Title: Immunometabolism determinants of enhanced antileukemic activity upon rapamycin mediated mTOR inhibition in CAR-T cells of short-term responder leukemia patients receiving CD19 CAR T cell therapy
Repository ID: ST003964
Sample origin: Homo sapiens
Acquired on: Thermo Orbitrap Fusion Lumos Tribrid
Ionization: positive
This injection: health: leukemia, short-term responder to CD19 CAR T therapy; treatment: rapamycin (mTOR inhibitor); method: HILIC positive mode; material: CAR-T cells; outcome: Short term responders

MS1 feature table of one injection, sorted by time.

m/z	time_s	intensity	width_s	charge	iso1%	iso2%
609.524	316	2.1e5	12	-	-	-
742.574	316	2.0e5	18	-	-	-
392.293	316	1.6e5	16	-	-	-
179.107	316	1.2e5	7	-	-	-
150.112	316	1.2e5	22	-	-	-
262.192	316	1.1e5	4	-	-	-
199.180	317	1.7e5	22	-	-	-
780.588	318	9.2e5	21	-	-	-
745.594	318	4.2e5	12	-	-	-
496.421	318	1.7e5	16	-	-	-
665.460	318	1.6e5	5	-	-	-
779.577	318	1.0e6	18	-	-	-
361.274	318	3.2e5	21	-	-	-
84.064	318	1.7e5	38	-	-	-
74.099	318	1.6e5	12	-	-	-
82.053	318	1.5e5	24	-	-	-
75.100	319	5.6e5	14	-	-	-
362.327	319	1.7e5	10	-	-	-
110.021	319	1.6e5	25	-	-	-
139.123	319	8.4e5	14	-	-	-
468.389	319	1.7e5	16	-	-	-
512.415	320	1.5e5	6	-	-	-
137.107	320	1.1e5	9	-	-	-
484.282	320	3.7e5	21	-	-	-
86.952	320	2.3e5	11	-	-	-
817.650	320	2.2e5	17	-	-	-
86.954	320	1.4e5	16	-	-	-
195.138	320	1.3e5	5	-	-	-
115.063	320	1.3e5	14	-	-	-
385.274	320	1.2e5	7	-	-	-
738.543	321	7.8e5	14	1	49	-
716.559	321	3.6e5	16	-	-	-
764.558	321	2.8e5	18	-	-	-
607.509	321	1.8e5	9	-	-	-
87.063	321	1.5e5	16	-	-	-
258.207	321	1.4e5	15	-	-	-
196.181	321	1.4e5	52	-	-	-
299.062	321	1.3e5	12	-	-	-
362.217	321	1.3e5	5	-	-	-
154.123	321	1.3e5	10	-	-	-
